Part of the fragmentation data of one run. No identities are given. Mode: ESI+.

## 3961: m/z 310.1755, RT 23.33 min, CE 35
# m/z  height
213.078  100.00
195.059  52.15
125.893  15.81
115.929  7.42
167.126  2.86

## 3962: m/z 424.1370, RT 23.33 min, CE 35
# m/z  height
295.059  100.00
277.068  23.46
349.182  8.72
392.187  7.07
277.984  5.85
259.997  5.39
406.090  4.13
176.952  3.14
412.176  2.63

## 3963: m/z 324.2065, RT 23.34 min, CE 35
# m/z  height
268.140  100.00
212.119  2.32

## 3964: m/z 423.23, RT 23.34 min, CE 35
# m/z  height
310.290  100.00
405.296  28.81
413.282  19.01
414.928  7.34
286.214  7.18
221.103  6.76
387.354  6.38
392.035  6.15
410.738  5.96
276.156  4.87
224.919  4.86
303.108  4.43
275.077  3.98
395.411  3.91

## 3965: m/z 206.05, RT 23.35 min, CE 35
# m/z  height
145.994  100.00

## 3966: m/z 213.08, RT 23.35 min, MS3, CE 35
# m/z  height
116.037  100.00
69.925  17.77

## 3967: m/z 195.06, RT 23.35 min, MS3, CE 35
# m/z  height
125.844  100.00
97.828  5.66
167.048  4.15

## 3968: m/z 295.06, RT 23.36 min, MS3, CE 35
# m/z  height
277.093  100.00
277.971  28.91
260.032  17.94
176.936  9.06
263.092  3.89

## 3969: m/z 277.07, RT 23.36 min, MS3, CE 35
# m/z  height
174.023  100.00
245.102  8.50
259.753  7.51
99.037  4.80
177.170  4.67
205.289  4.63
141.940  4.55
113.960  3.45
203.067  3.07

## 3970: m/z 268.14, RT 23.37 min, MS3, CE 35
# m/z  height
212.087  100.00
252.141  6.90
183.885  2.06

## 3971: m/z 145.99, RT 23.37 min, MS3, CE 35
# m/z  height
99.906  100.00
117.892  82.08

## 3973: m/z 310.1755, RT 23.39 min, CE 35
# m/z  height
213.074  100.00
195.003  51.03
125.923  15.55
115.985  5.54
167.133  2.67
98.048  2.04

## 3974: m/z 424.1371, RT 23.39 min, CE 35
# m/z  height
295.076  100.00
277.178  16.09
349.280  7.99
278.043  5.71
392.144  5.39
259.990  2.40
406.174  2.01

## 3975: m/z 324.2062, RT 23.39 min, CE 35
# m/z  height
268.153  100.00
212.120  2.03

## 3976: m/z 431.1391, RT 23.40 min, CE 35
# m/z  height
136.990  100.00
421.428  48.80
344.773  30.27
413.210  30.22
316.269  21.84
412.424  19.92
395.034  16.17
278.719  13.26
393.718  11.49
305.201  11.27
424.672  10.21
296.990  8.15
384.153  7.12
310.291  5.91

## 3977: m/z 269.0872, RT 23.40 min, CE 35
# m/z  height
136.971  100.00
251.110  28.03
182.089  16.94
223.062  5.00
150.860  3.01
251.976  2.09

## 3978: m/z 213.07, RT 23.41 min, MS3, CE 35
# m/z  height
115.980  100.00
69.936  29.25

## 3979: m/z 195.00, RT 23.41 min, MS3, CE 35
# m/z  height
125.787  100.00
167.104  12.70
155.123  9.72
70.025  3.45

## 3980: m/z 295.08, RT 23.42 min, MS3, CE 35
# m/z  height
277.148  100.00
278.082  31.10
260.011  21.13
176.966  11.65
263.118  4.68

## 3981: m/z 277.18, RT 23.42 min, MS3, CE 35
# m/z  height
174.016  100.00
259.055  45.12
176.925  19.29
151.059  11.76
227.085  6.56
141.986  3.45
113.022  3.16

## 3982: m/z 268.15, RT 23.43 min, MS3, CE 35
# m/z  height
212.139  100.00
252.211  6.74
184.007  2.01

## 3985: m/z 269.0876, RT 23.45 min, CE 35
# m/z  height
136.915  100.00
181.989  25.12
251.201  23.25
223.090  15.39
252.096  3.67

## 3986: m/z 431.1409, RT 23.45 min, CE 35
# m/z  height
136.999  100.00
413.212  36.69
405.166  12.61
395.302  10.67
406.911  10.39
411.247  8.99
316.048  8.84
369.089  8.72
412.165  4.53
397.814  3.82
358.848  3.41
370.868  3.38
216.930  3.28
132.048  3.09

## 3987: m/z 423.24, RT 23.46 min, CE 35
# m/z  height
310.235  100.00
404.871  35.99
412.484  21.19
350.835  17.16
274.232  11.35
374.237  9.16
315.380  9.06
382.023  7.47
261.112  6.72
275.075  5.17
349.068  4.93
293.176  3.05
387.192  2.41

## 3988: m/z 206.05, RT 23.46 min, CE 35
# m/z  height
145.940  100.00

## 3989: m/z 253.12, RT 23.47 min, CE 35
# m/z  height
235.037  100.00
119.933  88.67
225.016  2.79
244.020  2.44
207.093  2.27
211.946  2.25

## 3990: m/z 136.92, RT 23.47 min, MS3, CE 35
# m/z  height
95.081  100.00

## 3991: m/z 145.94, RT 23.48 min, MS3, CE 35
# m/z  height
117.979  100.00
99.915  89.31

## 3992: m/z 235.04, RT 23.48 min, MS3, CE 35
# m/z  height
119.976  100.00
179.119  4.31
216.984  3.01
147.985  2.40

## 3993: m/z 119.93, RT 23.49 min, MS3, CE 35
# m/z  height
86.727  100.00

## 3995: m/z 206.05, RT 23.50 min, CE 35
# m/z  height
145.988  100.00
162.026  2.49

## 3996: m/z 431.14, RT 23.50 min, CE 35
# m/z  height
136.954  100.00
413.386  55.71
422.106  41.99
395.268  17.47
398.122  11.84
316.166  10.41
332.732  6.99
331.907  6.31
263.179  5.54
310.029  4.93
217.246  4.56
396.373  4.24
218.159  3.99
181.225  3.84

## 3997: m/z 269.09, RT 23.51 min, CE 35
# m/z  height
137.002  100.00
250.981  36.16
223.063  17.83
182.052  10.81
260.027  8.45
241.029  6.03
247.092  5.73
227.098  3.88
227.934  2.89

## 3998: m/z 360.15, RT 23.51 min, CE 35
# m/z  height
324.900  100.00
341.965  9.11
300.369  4.43
289.057  4.01
246.951  3.63
163.005  3.07
306.939  2.70
285.865  2.62
284.300  2.45
326.256  2.12
200.097  2.02

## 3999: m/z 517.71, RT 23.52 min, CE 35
# m/z  height
500.001  100.00
462.152  47.51
499.025  35.52
494.484  30.57
236.980  30.49
296.165  18.62
385.171  13.22
316.376  12.34
278.229  8.59
482.338  7.29
197.039  3.78

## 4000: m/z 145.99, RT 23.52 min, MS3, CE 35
# m/z  height
99.885  100.00
117.968  80.47

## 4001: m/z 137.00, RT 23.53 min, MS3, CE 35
# m/z  height
123.047  100.00
67.630  70.80

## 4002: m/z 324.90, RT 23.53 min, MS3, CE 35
# m/z  height
162.892  100.00
288.949  37.52

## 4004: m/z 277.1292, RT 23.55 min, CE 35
# m/z  height
259.084  100.00
231.094  73.49
109.956  12.09
156.042  9.32
215.190  7.12
192.045  6.48
235.203  5.67
210.056  3.23
137.978  2.98

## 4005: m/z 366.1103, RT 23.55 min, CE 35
# m/z  height
349.141  100.00
359.821  6.16
347.263  3.92
356.863  3.31
217.071  2.54

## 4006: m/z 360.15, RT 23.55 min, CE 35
# m/z  height
325.048  100.00
343.040  24.82
342.275  16.54
256.130  6.64
180.113  6.23
247.203  4.89
228.223  4.35
307.226  4.29
350.741  3.51
346.676  3.35
313.975  3.25
271.199  3.08
302.117  2.42

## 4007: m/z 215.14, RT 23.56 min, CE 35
# m/z  height
115.970  100.00
168.965  15.69
206.067  4.86
197.237  2.17

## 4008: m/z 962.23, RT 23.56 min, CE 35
# m/z  height
864.022  100.00
954.794  37.33
835.890  30.66
495.726  29.74
925.706  25.90

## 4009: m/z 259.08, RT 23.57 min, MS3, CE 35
# m/z  height
231.158  100.00
215.207  57.86
191.971  16.85
109.787  2.45

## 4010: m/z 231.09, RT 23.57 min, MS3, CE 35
# m/z  height
213.118  100.00
214.154  62.65
159.970  33.59
95.997  9.78
172.314  9.26
186.155  4.41

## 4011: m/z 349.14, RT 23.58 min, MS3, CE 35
# m/z  height
208.050  100.00
233.911  87.11
321.155  33.64
305.036  30.49
211.088  27.71
303.155  23.60
113.849  19.62
331.225  18.65
227.134  10.07
316.201  8.00
160.319  5.83
277.366  5.71
154.956  5.49
216.040  4.26

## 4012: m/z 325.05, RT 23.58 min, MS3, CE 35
# m/z  height
162.981  100.00
145.066  47.19
288.837  42.21
270.753  38.35
108.920  21.73
247.317  15.84
96.819  11.96
271.355  4.49
126.816  4.19

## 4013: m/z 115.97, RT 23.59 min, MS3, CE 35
# m/z  height
69.841  100.00

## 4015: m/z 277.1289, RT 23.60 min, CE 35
# m/z  height
259.138  100.00
231.062  75.24
156.104  12.48
109.967  11.29
215.020  7.54
191.991  6.79
210.096  3.89
235.169  2.99
137.883  2.82

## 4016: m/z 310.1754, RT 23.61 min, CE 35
# m/z  height
214.142  100.00
213.138  51.17
194.988  30.64
196.022  30.52
125.986  14.77
292.961  6.82
167.067  6.27
270.110  6.20
167.994  6.13
97.921  4.10
126.937  3.44

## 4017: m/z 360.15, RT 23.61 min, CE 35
# m/z  height
324.925  100.00
342.815  15.10
351.194  7.78
341.821  4.54
246.984  3.29
270.901  3.13
162.882  3.06
262.151  2.85
344.159  2.26
347.712  2.20

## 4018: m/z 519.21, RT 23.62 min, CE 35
# m/z  height
501.317  100.00
480.757  58.45
505.897  55.71
509.470  47.83
483.701  44.97
489.341  42.48
447.096  37.13
371.998  32.08
420.053  32.06
289.219  30.66
414.351  30.03
473.274  25.20
227.062  23.27
406.362  17.04

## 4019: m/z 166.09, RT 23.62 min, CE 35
# m/z  height
119.958  100.00
148.973  9.52
147.896  3.16

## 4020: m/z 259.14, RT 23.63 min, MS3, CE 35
# m/z  height
231.156  100.00
215.108  41.55
191.990  13.39
110.046  2.47

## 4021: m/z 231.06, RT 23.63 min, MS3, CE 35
# m/z  height
213.105  100.00
214.129  62.11
160.057  48.46
171.773  15.01
151.273  4.00
149.172  3.67
145.305  3.37

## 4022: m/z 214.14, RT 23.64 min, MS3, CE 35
# m/z  height
116.010  100.00
117.043  94.29
71.224  10.88
69.933  8.30
196.064  3.57

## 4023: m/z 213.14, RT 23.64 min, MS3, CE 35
# m/z  height
115.975  100.00
69.755  3.03

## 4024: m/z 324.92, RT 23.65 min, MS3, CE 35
# m/z  height
162.855  100.00
289.201  60.16
251.946  31.52

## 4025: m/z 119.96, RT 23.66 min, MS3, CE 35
# m/z  height
93.071  100.00
103.005  20.57
106.599  18.23
69.137  6.92

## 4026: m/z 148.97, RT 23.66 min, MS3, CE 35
# m/z  height
131.090  100.00

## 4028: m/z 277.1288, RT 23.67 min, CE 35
# m/z  height
259.133  100.00
231.131  81.88
109.993  11.84
156.077  10.96
235.181  10.64
215.198  9.10
191.906  6.84
137.940  5.23
241.220  2.85
173.052  2.73
209.825  2.32

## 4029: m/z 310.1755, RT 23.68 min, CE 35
# m/z  height
214.187  100.00
213.140  62.55
196.079  48.27
194.991  31.79
117.023  15.39
293.155  9.19
126.910  6.77
302.249  5.76
265.022  4.36
168.129  3.59
236.102  3.40
98.978  3.27
269.778  2.97
251.286  2.25

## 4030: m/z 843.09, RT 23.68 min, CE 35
# m/z  height
557.437  100.00
546.791  51.81
745.190  41.11
668.827  30.76
814.378  24.76

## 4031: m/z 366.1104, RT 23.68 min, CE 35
# m/z  height
349.150  100.00
348.352  22.38
356.696  6.57
160.095  4.32
203.011  3.18
357.381  2.51

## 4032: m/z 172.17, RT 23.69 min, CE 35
# m/z  height
153.990  100.00
144.093  59.38
156.865  45.31
154.876  32.10
125.874  30.10
113.079  19.64
162.938  18.55
127.134  9.67
89.986  7.21

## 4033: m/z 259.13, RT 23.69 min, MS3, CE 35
# m/z  height
231.213  100.00
215.177  43.53
192.079  10.66
241.153  3.98

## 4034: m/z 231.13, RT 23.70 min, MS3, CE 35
# m/z  height
213.104  100.00
214.208  68.75
159.987  40.11
149.028  4.09
172.089  3.60

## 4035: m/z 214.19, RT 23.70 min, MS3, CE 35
# m/z  height
116.013  100.00
116.930  88.77
69.855  23.74
70.949  16.91
68.968  2.80

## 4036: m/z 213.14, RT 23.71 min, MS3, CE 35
# m/z  height
116.217  100.00
115.566  53.91
70.112  46.68

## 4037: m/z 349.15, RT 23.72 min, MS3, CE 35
# m/z  height
208.073  100.00
331.140  30.13
211.200  26.22
234.078  22.29
303.171  18.19
321.017  13.00
305.182  12.41
114.010  11.83
316.266  5.97
237.160  5.82
254.748  3.70
209.701  2.50
276.824  2.04

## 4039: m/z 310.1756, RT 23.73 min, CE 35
# m/z  height
213.101  100.00
194.964  56.05
125.963  18.64
116.010  4.79
292.131  3.63
166.977  3.38

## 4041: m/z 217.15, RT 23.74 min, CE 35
# m/z  height
199.025  100.00
71.922  89.50
171.082  75.34
118.011  30.74
155.056  22.72
193.808  17.14
173.066  13.50
116.034  3.38
128.982  3.32
127.080  2.23
199.950  2.08

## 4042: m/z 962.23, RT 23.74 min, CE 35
# m/z  height
611.499  100.00

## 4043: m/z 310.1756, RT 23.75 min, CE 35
# m/z  height
214.089  100.00
213.152  85.89
195.986  56.74
194.939  36.11
125.952  17.27
293.060  13.26
126.995  7.72
115.911  4.69
116.971  3.61
269.883  3.45
166.939  3.05
167.862  2.92

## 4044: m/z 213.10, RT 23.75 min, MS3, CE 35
# m/z  height
116.031  100.00
69.908  20.26

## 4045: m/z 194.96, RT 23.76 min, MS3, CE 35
# m/z  height
125.882  100.00
97.894  7.99
167.264  4.70
151.128  2.98

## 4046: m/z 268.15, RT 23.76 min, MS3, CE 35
# m/z  height
212.151  100.00
252.183  8.05

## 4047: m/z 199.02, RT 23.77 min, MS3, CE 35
# m/z  height
170.996  100.00
111.026  5.36
155.059  4.19

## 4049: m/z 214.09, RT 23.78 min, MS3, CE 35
# m/z  height
116.060  100.00
117.025  80.76
70.027  27.17
71.053  10.69

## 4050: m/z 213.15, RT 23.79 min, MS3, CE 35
# m/z  height
115.951  100.00
70.230  50.29

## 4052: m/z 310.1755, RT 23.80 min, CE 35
# m/z  height
213.101  100.00
195.076  52.25
125.947  20.91
115.863  6.30
292.162  4.59
97.951  2.08

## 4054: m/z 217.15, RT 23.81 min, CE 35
# m/z  height
199.029  100.00
71.960  83.89
171.095  77.20
117.911  22.16
188.861  16.86
173.099  10.14
155.063  7.52
187.950  4.24
159.067  3.84
169.085  2.97

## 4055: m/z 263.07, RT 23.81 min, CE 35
# m/z  height
245.013  100.00
169.916  31.47
227.028  18.53
199.005  2.67
141.989  2.18

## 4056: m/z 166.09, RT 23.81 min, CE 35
# m/z  height
120.000  100.00
149.013  7.34
148.349  3.52

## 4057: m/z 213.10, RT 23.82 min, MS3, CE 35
# m/z  height
115.936  100.00
69.941  28.83
112.232  4.07

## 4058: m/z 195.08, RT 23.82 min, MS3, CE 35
# m/z  height
125.938  100.00
167.019  9.24
151.274  4.83

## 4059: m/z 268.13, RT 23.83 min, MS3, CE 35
# m/z  height
212.018  100.00
252.235  5.88

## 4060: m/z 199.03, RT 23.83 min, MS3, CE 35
# m/z  height
171.134  100.00
126.553  10.94
110.906  7.96
83.276  6.20
141.046  5.97

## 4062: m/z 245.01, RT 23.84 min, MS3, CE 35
# m/z  height
169.943  100.00
226.993  49.80
198.988  6.93
142.001  3.77
96.087  3.10
188.136  2.56

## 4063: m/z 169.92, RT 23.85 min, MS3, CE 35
# m/z  height
141.915  100.00

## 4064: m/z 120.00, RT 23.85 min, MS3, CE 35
# m/z  height
93.063  100.00
103.102  28.96
88.765  13.09

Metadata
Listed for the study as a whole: food metagenome, blank sample
Instrument: LTQ-FT (Thermo Fisher Scientific)
This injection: food: Pork sausage Vienna; organism: food metagenome
Data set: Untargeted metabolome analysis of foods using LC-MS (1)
